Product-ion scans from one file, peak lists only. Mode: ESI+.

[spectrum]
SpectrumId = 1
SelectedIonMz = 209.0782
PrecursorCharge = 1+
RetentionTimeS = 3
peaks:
57.0707|4.0
70.0659|2.4
78.9172|2.6
107.0861|3.5
121.1017|2.8
140.9901|2.5
149.0601|3.0
149.0961|5.2
149.1328|3.7
151.0755|5.1
153.0912|3.2
163.1119|2.7
167.1073|3.0
191.0681|6.3
193.1222|3.2
209.0786|100.0

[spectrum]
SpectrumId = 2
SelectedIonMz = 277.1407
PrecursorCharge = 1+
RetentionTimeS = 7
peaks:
57.0707|6.3
84.9063|4.8
90.8997|5.4
94.9279|4.7
103.9569|4.7
125.0636|4.6
159.1908|4.4
256.8880|5.1
262.9287|10.6
277.1413|100.0

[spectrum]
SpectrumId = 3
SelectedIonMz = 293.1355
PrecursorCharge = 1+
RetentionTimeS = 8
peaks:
82.9326|4.6
84.9604|4.4
88.0102|5.9
112.9816|5.7
115.8993|4.8
139.8630|5.6
139.8876|5.3
146.8550|5.5
243.9051|5.0
293.1361|100.0

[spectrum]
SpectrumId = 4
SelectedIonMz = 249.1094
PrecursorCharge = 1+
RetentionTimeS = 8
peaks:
58.9651|5.1
84.9603|10.2
151.0971|5.9
191.0681|8.6
191.2143|6.4
192.9110|6.6
203.1043|10.3
249.1098|100.0

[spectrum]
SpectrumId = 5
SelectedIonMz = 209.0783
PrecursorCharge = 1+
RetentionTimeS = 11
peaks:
57.0707|6.3
84.9603|3.7
113.0604|5.6
121.1017|6.8
135.0806|3.6
135.1164|3.3
144.1851|2.8
149.0598|6.9
149.0958|3.6
151.0756|5.1
153.0912|7.9
163.1116|4.0
177.0069|2.7
193.1229|7.0
203.1644|2.6
209.0787|100.0

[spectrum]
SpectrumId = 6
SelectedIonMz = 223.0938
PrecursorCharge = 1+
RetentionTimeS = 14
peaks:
75.0549|4.3
84.0463|5.6
84.9605|6.7
96.9154|4.9
123.0808|6.0
163.0735|7.1
165.0528|5.2
165.0888|6.9
173.1727|5.3
179.9787|5.5
195.1602|6.6
201.7870|5.0
209.9164|6.2
223.0944|100.0

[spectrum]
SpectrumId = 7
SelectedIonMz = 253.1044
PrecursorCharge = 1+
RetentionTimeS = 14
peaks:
81.0706|9.5
104.1071|9.4
109.1015|8.5
123.0419|21.2
177.1172|7.3
179.0683|10.0
187.8196|8.5
189.0433|8.7
195.1002|17.8
197.1175|19.8
206.9295|8.8
224.9397|12.6
227.1642|8.0
231.2850|7.2
249.2437|8.7
253.1050|100.0

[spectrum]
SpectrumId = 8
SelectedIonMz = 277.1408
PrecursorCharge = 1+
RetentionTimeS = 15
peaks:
57.0148|4.9
57.0708|10.2
95.0527|5.0
151.8411|6.6
153.8498|5.7
160.1496|5.5
161.7999|6.3
181.1875|6.0
221.1176|15.4
235.1699|12.7
262.9294|20.1
272.2875|6.9
277.1412|100.0

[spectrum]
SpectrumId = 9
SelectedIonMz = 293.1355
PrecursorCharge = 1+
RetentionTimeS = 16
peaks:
59.9824|3.7
66.8978|3.6
71.0133|4.0
109.0506|4.6
131.9561|4.3
179.8385|4.7
191.1768|4.4
222.8379|4.1
233.1153|5.4
235.0941|5.4
248.0955|4.3
279.2571|3.8
293.1361|100.0

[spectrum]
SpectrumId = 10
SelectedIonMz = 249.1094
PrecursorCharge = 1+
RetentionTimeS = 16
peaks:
60.0380|5.0
84.9602|6.8
179.1867|5.9
199.0191|7.5
203.1049|15.8
249.1100|100.0

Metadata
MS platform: Q Exactive
Study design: A dataset of chemical standards run on a 96-well plate to build MS/MS spectra for a GNPS reference library. Each well holds a different standard, so there is no experimental comparison.
Preparation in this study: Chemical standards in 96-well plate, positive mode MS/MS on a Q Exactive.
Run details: method: positive mode, Q Exactive; run type: standard
Dataset: MSMS-Chooser - GNPS00003
